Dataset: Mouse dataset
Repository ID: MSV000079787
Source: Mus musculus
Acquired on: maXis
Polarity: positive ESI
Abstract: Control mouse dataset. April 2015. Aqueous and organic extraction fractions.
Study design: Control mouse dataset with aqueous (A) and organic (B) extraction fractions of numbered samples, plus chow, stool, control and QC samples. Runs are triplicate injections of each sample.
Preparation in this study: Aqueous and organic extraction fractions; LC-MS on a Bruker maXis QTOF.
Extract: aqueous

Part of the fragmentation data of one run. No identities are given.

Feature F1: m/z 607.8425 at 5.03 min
ProductMz	Abundance
120.0788	100.0
129.1011	57.3
157.1357	16.8
185.1270	15.5
197.1317	30.9
201.0880	15.6
204.1316	28.9
226.1148	15.5
233.1667	49.8
240.0951	20.1
261.1596	16.4
314.1673	16.3
389.2117	34.8
390.2010	16.3

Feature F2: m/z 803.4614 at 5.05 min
ProductMz	Abundance
120.0791	54.1
185.0925	58.4
280.1638	52.8
298.1741	89.0
314.1489	34.7
318.1837	33.1
332.1604	32.6
369.2480	29.4
397.2430	54.2
486.2899	100.0
597.3302	30.3
615.3498	36.5
633.3595	37.4
714.4185	40.7

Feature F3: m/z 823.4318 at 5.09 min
ProductMz	Abundance
171.1096	28.0
199.1071	26.1
201.1186	27.2
214.1217	33.0
243.1460	24.4
280.1665	54.8
295.1370	36.8
298.1747	30.6
394.2040	100.0
493.2786	67.5
494.2704	25.1
511.2871	27.4
610.3247	35.3
658.3629	25.1

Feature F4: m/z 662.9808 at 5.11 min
ProductMz	Abundance
110.0695	50.1
119.0819	83.7
120.0797	54.0
136.0744	36.6
195.0771	44.1
199.1072	44.7
230.1127	100.0
233.1615	41.0
296.1262	35.6
314.1339	58.2
431.2386	39.1
443.1793	48.7
572.2172	45.0
622.0349	40.6

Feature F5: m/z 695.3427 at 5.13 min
ProductMz	Abundance
120.0808	42.5
129.1031	33.8
157.1314	31.5
187.0724	33.2
187.1074	46.8
244.0949	35.3
271.1508	34.2
300.1565	37.4
302.1469	31.0
342.1881	36.6
457.2506	90.6
528.2861	100.0
529.2858	36.8
657.3261	33.2

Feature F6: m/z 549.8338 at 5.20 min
ProductMz	Abundance
110.0695	29.0
126.0910	24.3
169.1336	31.2
175.1163	31.4
183.1483	35.6
195.1195	24.3
197.1278	55.2
199.1854	26.7
211.1455	34.3
258.1646	26.0
452.2803	24.5
452.7851	24.7
500.3036	43.9
500.8019	100.0

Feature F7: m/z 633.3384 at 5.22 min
ProductMz	Abundance
110.0693	36.5
129.1018	29.9
136.0746	100.0
137.0753	15.1
199.1778	27.2
201.1231	13.9
227.1738	14.3
235.1434	40.7
249.1623	12.7
256.1530	13.3
304.1335	13.4
382.1277	13.2
387.1842	15.2
598.6319	14.3

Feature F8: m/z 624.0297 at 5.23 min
ProductMz	Abundance
269.9348	1.2
331.9540	1.9
351.9582	1.2
393.9700	3.4
413.9775	1.6
415.9725	2.7
455.9860	2.5
475.9935	2.9
477.9896	4.7
540.0040	11.9
541.0073	1.4
558.0159	4.7
622.0281	100.0
624.0323	2.1

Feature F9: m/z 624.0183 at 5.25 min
ProductMz	Abundance
289.9432	1.0
331.9540	1.5
351.9592	1.1
393.9673	2.1
413.9768	1.5
415.9714	1.8
455.9849	1.5
475.9924	2.6
477.9892	4.8
540.0049	11.3
541.0045	1.5
558.0137	3.3
622.0287	100.0

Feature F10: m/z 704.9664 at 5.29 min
ProductMz	Abundance
102.0550	38.9
104.0534	40.1
110.0709	47.4
129.1016	100.0
136.0740	46.9
149.0750	27.0
187.1427	47.3
201.1229	34.6
215.1375	46.0
260.1055	69.7
300.1209	30.3
373.1885	32.6
604.3865	27.5
668.8948	28.5

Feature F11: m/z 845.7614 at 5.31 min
ProductMz	Abundance
129.1020	70.3
136.0750	31.2
149.0754	24.1
183.1116	22.8
187.1423	46.6
215.1379	39.7
229.1185	39.8
243.0785	30.8
243.1342	25.7
260.1057	100.0
300.1180	22.6
328.1564	22.9
401.1638	23.7
732.9467	26.3

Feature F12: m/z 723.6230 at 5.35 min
ProductMz	Abundance
101.0692	26.8
115.0852	25.5
120.0794	41.2
129.1004	60.7
136.0746	41.0
143.1163	100.0
171.1119	48.6
173.0892	34.6
175.1172	28.8
201.0870	28.1
269.1218	34.6
474.2651	31.0
524.2135	25.5
723.6264	91.6
